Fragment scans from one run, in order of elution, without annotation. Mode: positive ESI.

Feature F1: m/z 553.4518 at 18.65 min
301.2108 100
363.2213 46
550.3972 44
550.4628 60
550.6328 55
551.2893 86
551.3765 53
551.3939 49
551.4085 74
551.6437 43

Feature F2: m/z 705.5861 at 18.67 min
241.1960 71
293.1978 60
427.2780 60
449.1906 65
479.3499 74
492.0076 72
624.9913 58
685.5278 76
703.5462 100
703.6823 60

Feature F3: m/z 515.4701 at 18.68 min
130.1616 68
169.0875 73
175.1078 73
218.1129 71
380.9560 74
419.2610 71
497.3813 74
512.3029 74
513.2964 84
515.4648 100

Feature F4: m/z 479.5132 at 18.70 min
217.1051 37
321.3233 38
421.3655 57
439.1332 40
441.2968 50
442.2985 37
461.4187 100
462.4317 70
463.4267 34
477.4105 27

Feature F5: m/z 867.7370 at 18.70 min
148.8481 60
361.2330 59
362.3043 57
408.2988 60
408.3260 56
481.3706 90
483.3874 56
585.4515 59
864.7492 59
865.6258 100

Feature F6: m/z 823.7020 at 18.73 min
158.0303 93
289.2249 95
324.0863 98
331.7264 88
339.2904 93
439.3549 82
447.2703 92
779.4450 85
821.6023 87
821.6684 100

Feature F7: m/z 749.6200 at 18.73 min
156.1744 83
174.0800 89
187.1488 98
210.9993 89
217.1051 94
254.8926 91
469.3126 98
552.9965 83
746.4988 100
747.5061 98

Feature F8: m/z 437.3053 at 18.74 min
143.0883 47
182.1110 45
242.1928 43
269.2260 47
277.1918 45
315.3091 48
339.3499 44
357.3551 100
383.3244 51
435.2249 53

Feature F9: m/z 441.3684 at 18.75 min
220.1491 56
291.9594 54
315.1542 100
343.9952 54
412.2781 53
421.3634 78
438.2467 63
438.7460 50
439.2404 58
439.3984 57

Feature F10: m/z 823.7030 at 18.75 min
129.9871 73
193.1118 84
197.9792 87
275.2965 85
403.2760 76
523.2994 75
656.9194 84
821.5177 75
821.6035 100
821.7482 90

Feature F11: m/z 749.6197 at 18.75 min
109.1023 79
146.0499 89
291.1777 80
324.2261 100
351.1524 80
465.5476 89
584.8552 94
611.0456 80
702.9751 76
747.4297 100

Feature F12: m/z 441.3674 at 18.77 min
198.0378 53
293.1743 46
307.3365 46
315.1575 86
323.7744 47
333.2901 50
371.1577 70
386.0933 48
421.3579 52
438.2320 100

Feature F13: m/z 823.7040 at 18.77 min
133.0888 76
281.2754 83
329.1321 97
373.2848 80
379.1756 86
393.9264 86
408.3069 100
409.3129 90
419.2697 76
790.3893 85

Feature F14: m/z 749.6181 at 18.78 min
185.1123 55
214.1341 52
338.2278 55
436.9257 60
511.2498 62
534.3605 59
537.3689 56
574.3617 69
639.3428 53
746.7349 100

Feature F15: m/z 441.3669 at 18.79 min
211.8800 72
243.9205 64
341.2061 65
374.8781 63
395.9867 67
402.7000 63
437.3165 66
438.2367 100
438.3447 67
439.2648 93

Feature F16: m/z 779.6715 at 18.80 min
113.0622 68
248.0783 59
295.1539 100
361.2177 62
536.1650 60
553.3887 63
570.6945 80
673.9985 65
776.6957 63
778.0440 77

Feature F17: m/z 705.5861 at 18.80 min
137.1300 71
251.1786 82
355.0786 70
389.3299 73
417.8361 71
639.2719 82
685.6102 73
701.5823 81
702.5225 100
703.4786 79

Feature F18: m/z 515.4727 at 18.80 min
129.9881 84
166.1681 95
191.1364 84
226.1301 81
357.1855 82
385.2371 82
455.3319 79
472.2524 79
496.3345 97
508.0415 100

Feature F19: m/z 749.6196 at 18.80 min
101.0595 42
106.1415 47
343.1904 44
403.3032 40
440.2973 58
662.5002 40
711.0226 44
733.4481 43
734.1219 41
747.4067 100

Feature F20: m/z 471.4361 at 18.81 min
250.9295 28
251.1030 28
265.9537 47
296.1976 35
349.0702 30
400.9526 34
457.2875 29
469.1867 34
469.2586 33
469.3278 100

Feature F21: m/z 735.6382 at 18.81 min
119.0846 30
217.1040 47
266.0855 28
314.1598 31
321.2401 29
441.3096 34
600.2694 28
711.8932 30
732.4219 48
733.4361 100

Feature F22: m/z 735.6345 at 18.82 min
217.1057 100
261.1322 54
270.8791 38
321.9646 38
507.3778 40
562.4453 41
638.4167 38
731.4317 43
733.4424 69
733.5422 75

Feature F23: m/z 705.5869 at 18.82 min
159.1152 71
163.1903 72
171.1184 67
209.1337 70
217.1068 75
361.0361 71
373.0999 100
586.4772 65
687.5324 71
701.5358 76

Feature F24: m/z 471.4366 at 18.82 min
125.0807 14
145.1155 16
254.2411 16
314.1562 17
395.2741 14
420.3050 15
435.4913 16
450.7781 15
468.7987 17
469.3260 100

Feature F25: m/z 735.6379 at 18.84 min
202.9119 42
217.1005 94
286.8558 48
442.2939 53
533.2779 41
562.4525 48
585.9214 43
733.0201 43
733.4275 75
735.6413 100

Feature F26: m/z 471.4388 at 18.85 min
129.9864 34
130.8733 29
226.9591 33
228.0127 37
228.1449 30
305.9796 29
384.3224 31
469.1939 36
469.2576 45
469.3227 100

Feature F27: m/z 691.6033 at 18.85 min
123.1161 55
151.1412 57
302.9210 53
328.9684 55
411.2100 61
442.3111 64
515.3646 55
673.0357 55
687.6326 57
689.4717 100

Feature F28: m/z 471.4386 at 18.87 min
217.0976 32
308.3379 33
343.1492 32
391.9764 34
428.9285 32
452.4261 30
467.2565 32
469.0755 50
469.2462 44
469.3267 100

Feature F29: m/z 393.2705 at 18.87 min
107.9637 60
172.1216 60
177.0671 66
225.8245 65
313.1582 100
329.2540 70
350.1859 66
357.2789 63
391.2642 65
391.3187 61

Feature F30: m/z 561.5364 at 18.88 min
223.8757 10
311.2733 11
358.6834 13
430.2691 9
473.2944 10
480.0030 10
507.8477 9
517.3686 11
558.3710 19
559.4147 100

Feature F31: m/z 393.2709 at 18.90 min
151.0267 70
185.2015 63
238.0384 100
257.2488 61
285.3183 72
302.1320 63
315.2296 68
349.1892 65
355.8140 72
391.2752 81

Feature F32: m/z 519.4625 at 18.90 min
119.0347 66
175.1526 55
238.8835 65
266.1797 57
299.0680 52
321.2152 64
412.8352 73
417.3359 54
516.3846 100
517.3707 94

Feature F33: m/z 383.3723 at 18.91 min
101.0834 80
113.0706 71
119.1367 70
179.1150 100
216.8303 86
268.1345 74
321.3199 71
336.0457 85
338.3340 79
381.2910 88

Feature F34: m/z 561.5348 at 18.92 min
97.0957 12
141.1275 9
173.0727 9
415.2485 11
418.1655 9
435.3042 9
513.4024 9
558.3574 10
558.4606 12
559.4155 100

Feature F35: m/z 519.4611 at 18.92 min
217.1147 29
429.2589 29
453.1727 27
454.8052 25
481.2646 26
511.0242 27
515.3855 50
516.3544 36
516.3902 100
517.3875 38

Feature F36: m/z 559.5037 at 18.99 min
281.9434 71
325.8152 60
418.2882 66
501.3667 70
518.2622 67
521.4113 71
540.9596 72
557.3572 93
557.9086 67
559.5101 100

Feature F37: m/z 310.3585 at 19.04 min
67.9400 28
142.1580 23
162.0078 31
176.9616 23
184.1721 28
240.2328 26
241.0448 28
267.1743 23
268.3021 100
295.9821 26

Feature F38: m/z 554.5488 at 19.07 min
133.0911 43
285.1841 42
327.1972 52
455.2997 66
495.5681 44
512.0286 55
537.4401 100
538.4354 74
551.6414 53
552.4228 45

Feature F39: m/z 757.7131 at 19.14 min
217.0979 4
233.1437 3
339.2863 100
340.2880 20
341.2939 7
441.2965 17
442.3006 5
622.5866 3
754.4854 4
755.6373 5

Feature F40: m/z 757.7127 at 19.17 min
233.1726 5
337.1134 8
339.2859 100
340.2877 33
341.2950 6
383.3137 9
417.2188 5
441.3059 23
442.2998 6
755.4475 7

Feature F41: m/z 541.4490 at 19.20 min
190.0463 40
217.1024 65
336.3062 43
421.2986 43
441.2977 100
442.3022 67
466.5237 43
487.9126 42
524.5120 43
539.4017 60

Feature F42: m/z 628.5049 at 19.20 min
233.1790 28
340.3622 39
342.3530 30
373.1628 34
407.3193 34
453.2296 32
561.4459 100
624.6187 45
626.0339 29
626.6332 48

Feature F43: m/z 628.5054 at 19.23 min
147.9317 34
166.1272 36
173.0746 51
210.9962 34
244.1631 34
545.3997 49
561.4033 35
561.4434 86
607.5715 36
625.6228 100

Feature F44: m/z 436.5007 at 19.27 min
149.0229 35
281.7359 33
283.2746 33
288.1253 33
321.7539 33
349.1741 33
357.3502 100
358.3582 64
376.3012 33
387.2473 36

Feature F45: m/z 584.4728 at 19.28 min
133.0956 57
173.0780 56
200.9865 62
331.2149 49
370.8890 63
434.3666 60
454.7801 56
549.5331 60
581.9210 49
582.3842 100

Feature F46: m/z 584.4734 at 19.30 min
191.1804 67
226.9572 62
366.7574 65
422.6585 74
509.1232 67
537.4239 74
563.9917 65
570.3333 68
573.8844 78
582.3970 100

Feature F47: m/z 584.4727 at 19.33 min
185.8875 78
208.1051 83
227.9505 89
246.1326 83
278.7278 81
361.7629 81
418.4144 81
459.8408 100
516.7637 90
582.4003 83

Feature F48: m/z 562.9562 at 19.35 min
135.0088 18
217.1016 28
538.9987 17
559.3596 22
559.4011 16
560.3814 35
560.5154 26
561.3919 100
561.4511 52
562.9622 16

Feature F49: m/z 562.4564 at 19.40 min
123.0811 27
177.1071 24
331.2293 23
530.3835 26
558.7388 28
559.3824 80
559.5209 90
559.9013 24
560.3901 100
560.5209 27

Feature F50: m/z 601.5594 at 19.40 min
95.0844 61
173.0753 100
207.2101 52
234.8160 51
373.2653 60
429.2179 58
442.2915 58
599.4022 53
599.4707 54
599.8891 56

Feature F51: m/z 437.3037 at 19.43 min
107.0084 32
149.0251 36
153.0485 36
185.1064 33
200.8677 34
339.3429 47
357.3504 100
367.9164 33
411.2913 34
434.3742 32

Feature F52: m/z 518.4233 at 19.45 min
173.0753 34
199.1258 30
217.1008 30
300.9914 37
333.9768 30
433.3190 30
456.2325 33
515.3611 74
516.3371 50
516.3646 100

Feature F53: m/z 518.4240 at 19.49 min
255.0865 29
311.1833 29
503.3926 38
507.3521 51
507.8521 43
515.3487 100
515.4272 42
515.4718 29
516.3701 61
516.8820 29

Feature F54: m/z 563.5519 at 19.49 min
110.1046 41
230.9897 34
255.9041 36
309.3429 32
366.8192 40
481.5017 41
500.3029 34
520.3809 33
560.3726 55
561.3862 100

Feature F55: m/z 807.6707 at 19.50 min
121.0125 51
146.1145 79
365.8478 57
441.2907 100
446.3113 51
546.4129 56
633.3144 56
722.4207 81
738.4654 57
805.6914 74

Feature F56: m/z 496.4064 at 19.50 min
146.0115 73
172.1189 75
230.0892 76
351.1898 75
355.2706 88
396.1064 79
441.3137 76
455.1311 82
455.3078 100
478.4180 75

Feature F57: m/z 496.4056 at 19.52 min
95.9599 87
122.0677 100
171.1488 79
175.1503 80
181.1989 84
239.1885 97
439.2755 80
455.3070 95
477.4486 82
494.3155 97

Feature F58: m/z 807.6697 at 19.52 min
146.1225 100
187.0671 61
249.9976 61
265.9565 60
304.9932 60
383.2828 70
389.2205 70
437.0633 69
440.3648 59
771.0442 60

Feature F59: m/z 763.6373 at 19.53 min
169.0826 65
194.9942 68
219.9837 67
265.0513 67
405.2847 62
555.0622 63
599.0665 59
747.6222 62
760.4429 64
761.5742 100

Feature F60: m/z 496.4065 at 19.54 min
217.1001 100
351.1592 58
374.2233 49
381.0648 54
408.9824 53
412.2409 56
441.2969 54
455.3153 84
461.3394 50
493.8555 54

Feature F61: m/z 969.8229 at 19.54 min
226.1929 67
226.9598 75
275.0880 72
301.9279 69
422.1267 70
475.3410 70
545.3979 70
568.3672 67
951.7985 100
967.6559 75

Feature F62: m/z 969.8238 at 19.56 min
173.0809 75
178.9849 100
226.9572 67
304.9758 83
307.1937 77
365.9694 64
515.2992 66
545.3477 73
547.4085 80
940.4019 83

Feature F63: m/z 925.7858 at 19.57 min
227.9266 22
233.1877 28
261.1281 33
416.0487 22
419.2700 20
508.9982 26
563.4561 28
889.5855 20
922.0186 100
923.0081 33

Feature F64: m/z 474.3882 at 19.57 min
133.1027 40
165.0620 52
193.0869 51
231.0984 41
269.1365 42
320.2177 41
418.8463 42
463.3301 44
471.3442 100
472.3352 43

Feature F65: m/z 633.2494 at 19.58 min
150.0476 10
371.0997 13
372.1019 12
468.7042 12
503.3203 9
563.4635 100
564.4688 25
565.4681 12
630.5245 11
631.4442 59

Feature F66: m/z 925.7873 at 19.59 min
261.1299 77
264.1769 28
346.2316 25
349.1893 26
503.3470 24
563.4622 44
564.4573 38
921.8147 26
922.0161 100
923.0100 38

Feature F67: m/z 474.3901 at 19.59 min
221.1273 44
232.1280 41
297.1164 41
371.2726 41
377.7468 46
457.2622 43
463.2182 56
471.1024 59
471.3151 47
472.3226 100

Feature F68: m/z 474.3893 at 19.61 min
122.0988 33
172.1160 39
268.8100 47
269.0548 37
337.1638 32
351.1895 36
427.8259 35
463.3194 36
471.3231 86
472.3306 100

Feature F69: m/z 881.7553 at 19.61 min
83.0863 10
147.1269 12
217.1056 100
218.1015 15
334.9600 10
337.1372 11
343.1257 11
441.2923 17
469.2975 10
643.9811 11

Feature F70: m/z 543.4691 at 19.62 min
99.0827 29
207.2018 26
289.1029 30
299.2561 86
391.4026 32
441.3061 28
540.3492 34
540.8447 100
541.4829 32
541.5894 27

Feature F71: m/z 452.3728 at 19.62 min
147.1172 63
169.0256 66
173.0756 66
181.9444 71
210.1197 71
385.2063 67
386.0192 64
431.1171 100
449.1702 69
450.2380 66

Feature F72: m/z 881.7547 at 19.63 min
217.1049 100
218.1076 19
219.1142 11
349.2164 13
441.2724 11
453.8823 12
465.3920 11
849.0314 11
878.3625 10
879.6052 12

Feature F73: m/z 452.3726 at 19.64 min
141.1281 58
282.9408 56
340.2631 63
367.1856 59
385.1818 59
385.2345 100
410.2648 56
449.2840 64
449.3083 95
450.3976 60

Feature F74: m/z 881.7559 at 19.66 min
49.9480 13
173.0760 19
217.1052 100
218.1076 13
225.2070 14
337.1387 19
445.2992 13
455.3251 15
469.2832 23
838.5966 12

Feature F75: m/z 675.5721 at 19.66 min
107.9725 59
120.0883 67
217.1047 100
239.0751 76
244.1577 79
309.2768 72
537.9103 66
539.4022 67
649.4994 66
672.5291 79

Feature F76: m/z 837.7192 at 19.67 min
173.0778 100
194.2311 30
226.9532 71
294.9479 54
299.9439 30
301.9186 33
309.0739 31
635.9373 32
834.7079 35
835.7635 41

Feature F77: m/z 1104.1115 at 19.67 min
226.9492 9
265.9639 15
467.9993 9
507.0614 9
561.4449 12
563.4660 100
564.4695 31
565.3651 9
686.4426 9
1099.5126 8

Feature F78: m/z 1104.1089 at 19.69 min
213.9711 12
395.1875 11
494.5763 11
562.4430 12
563.4659 100
564.4641 61
565.4689 14
566.4533 12
685.4272 21
686.4337 12

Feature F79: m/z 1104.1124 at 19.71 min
226.9503 13
368.8455 9
388.3021 9
559.5723 8
563.4641 100
564.4678 45
565.4681 26
567.8840 9
573.0271 10
841.6979 9

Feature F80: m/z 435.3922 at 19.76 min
88.8930 46
113.0788 51
158.9642 51
179.1253 49
276.1843 81
278.2071 100
282.9593 64
283.3008 47
357.3582 72
433.2362 88

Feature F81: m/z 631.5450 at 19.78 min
305.1453 10
362.9269 11
376.6871 11
561.4408 14
563.4613 100
564.4691 32
565.4681 14
599.0065 10
617.5895 11
629.5515 10

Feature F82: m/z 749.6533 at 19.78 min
174.9339 66
218.1069 69
254.1774 79
371.2528 68
483.2923 69
511.8520 77
705.9417 75
709.3817 73
710.3685 100
745.7223 77

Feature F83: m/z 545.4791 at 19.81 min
121.9906 7
305.1422 8
311.1440 7
349.2115 8
373.8769 8
453.1348 7
500.9653 9
527.4587 8
542.3857 8
543.3852 100

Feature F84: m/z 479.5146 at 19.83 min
181.1475 44
308.9184 41
319.3051 40
321.3262 65
346.9423 40
422.3560 95
441.3017 54
461.4282 100
462.4271 44
465.3615 36

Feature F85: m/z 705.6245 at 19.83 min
158.9634 84
159.1175 76
226.9530 100
330.2516 49
428.8751 50
430.9176 55
435.2956 52
437.1786 48
535.0773 45
634.8957 66

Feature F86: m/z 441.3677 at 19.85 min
155.9950 65
173.0805 66
187.0743 100
197.9759 63
237.1301 65
267.1414 69
300.8152 66
421.3685 84
438.7720 84
439.2854 65

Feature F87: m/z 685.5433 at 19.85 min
217.1100 75
255.9414 40
265.9636 43
329.2363 43
341.0146 47
405.3076 55
442.3204 40
550.0084 46
563.4618 100
603.9362 42

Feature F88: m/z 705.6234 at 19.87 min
82.0355 37
92.1288 32
226.9507 100
269.1783 33
362.9209 89
409.1835 32
530.8920 32
563.4750 42
566.8955 41
671.5821 34

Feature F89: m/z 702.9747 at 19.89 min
180.1446 27
226.9510 92
227.9515 30
242.1952 27
362.9322 33
430.9127 100
563.4634 53
698.9846 26
699.5817 31
700.6654 36

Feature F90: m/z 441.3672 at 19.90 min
156.1441 39
226.9505 67
239.1071 100
253.1124 36
290.0335 38
371.1616 69
410.9484 38
438.2835 56
439.3655 47
439.4578 38

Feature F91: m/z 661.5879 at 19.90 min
186.1151 60
217.1028 64
226.9501 67
255.1556 65
311.9199 63
362.9240 100
434.7519 63
495.2716 92
577.8811 64
658.5380 65

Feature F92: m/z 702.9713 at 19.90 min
158.9623 20
175.1524 21
226.9484 65
362.9365 21
430.9089 100
498.9053 32
563.4592 50
565.4688 21
566.8843 21
695.3216 22

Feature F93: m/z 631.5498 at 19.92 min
129.9915 13
158.9641 27
226.9517 38
266.9727 11
362.9270 21
430.9110 11
498.9005 13
561.4519 10
563.4612 100
564.4648 44

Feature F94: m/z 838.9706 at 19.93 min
158.9636 33
173.0798 18
226.9505 100
227.9504 17
362.9275 25
430.9198 17
442.3002 14
566.8878 18
634.8782 20
702.8600 26

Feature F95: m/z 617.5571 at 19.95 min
217.1094 75
277.9215 63
326.9879 72
327.0167 66
337.1714 70
482.9878 63
503.3704 69
549.4476 100
550.4506 66
551.4515 63

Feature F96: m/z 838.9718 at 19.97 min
158.9645 13
173.0753 8
175.1191 9
226.9512 100
294.9354 10
362.9281 6
430.9118 33
566.8847 18
634.8834 9
702.8637 16

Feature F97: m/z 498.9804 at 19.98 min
137.1323 7
158.9622 36
226.9506 100
227.9533 11
277.1780 7
362.9237 15
430.9143 8
442.2998 7
455.3092 14
456.3215 8

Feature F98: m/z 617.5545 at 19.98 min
226.9489 94
265.9566 77
469.9216 71
480.9112 58
549.4494 100
551.4567 64
563.8734 58
615.4222 70
615.5862 74
617.5457 83

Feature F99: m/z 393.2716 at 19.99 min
62.8993 73
107.9721 73
128.1170 90
226.9473 94
312.2611 94
329.2291 79
331.1820 73
354.8983 94
391.2443 75
391.3152 100

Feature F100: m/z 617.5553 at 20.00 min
226.9549 45
265.9627 23
446.3268 24
473.2299 28
547.4013 32
549.4421 100
550.4434 32
553.4772 26
614.8345 27
615.8648 28

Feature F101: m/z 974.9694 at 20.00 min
226.9517 100
227.9561 18
265.9660 15
294.9391 30
362.9261 30
430.9126 28
436.9436 13
441.2954 14
566.8817 19
702.8640 26

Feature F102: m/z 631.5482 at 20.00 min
158.9636 56
163.0072 11
226.9535 67
362.9261 67
430.9101 65
498.8988 13
563.4667 100
564.4658 39
565.4653 12
566.8813 14

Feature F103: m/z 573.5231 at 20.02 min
158.9573 100
164.0841 76
226.9464 94
309.9976 56
373.1659 81
435.3135 71
436.9326 58
439.1587 56
507.1398 64
571.3701 73

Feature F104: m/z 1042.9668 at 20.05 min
158.9655 24
226.9520 93
301.8660 14
362.9249 100
430.9129 68
498.8948 18
566.8867 26
770.8497 54
838.8348 22
906.8186 30

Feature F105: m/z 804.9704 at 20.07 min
146.1148 11
158.9631 41
226.9522 100
294.9363 10
362.9266 32
430.9154 46
498.8992 22
634.8759 12
702.8611 15
770.8643 10

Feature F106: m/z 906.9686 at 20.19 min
158.8934 33
226.8538 100
362.7708 36
430.7272 23
498.6895 18
566.6486 12
634.6089 22
702.5626 29
770.5207 25
838.4822 10

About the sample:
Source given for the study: Microbial and fungal isolates from lichen
Mass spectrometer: maXis
Material: agar culture extract
Data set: Lichen isolates
Accession: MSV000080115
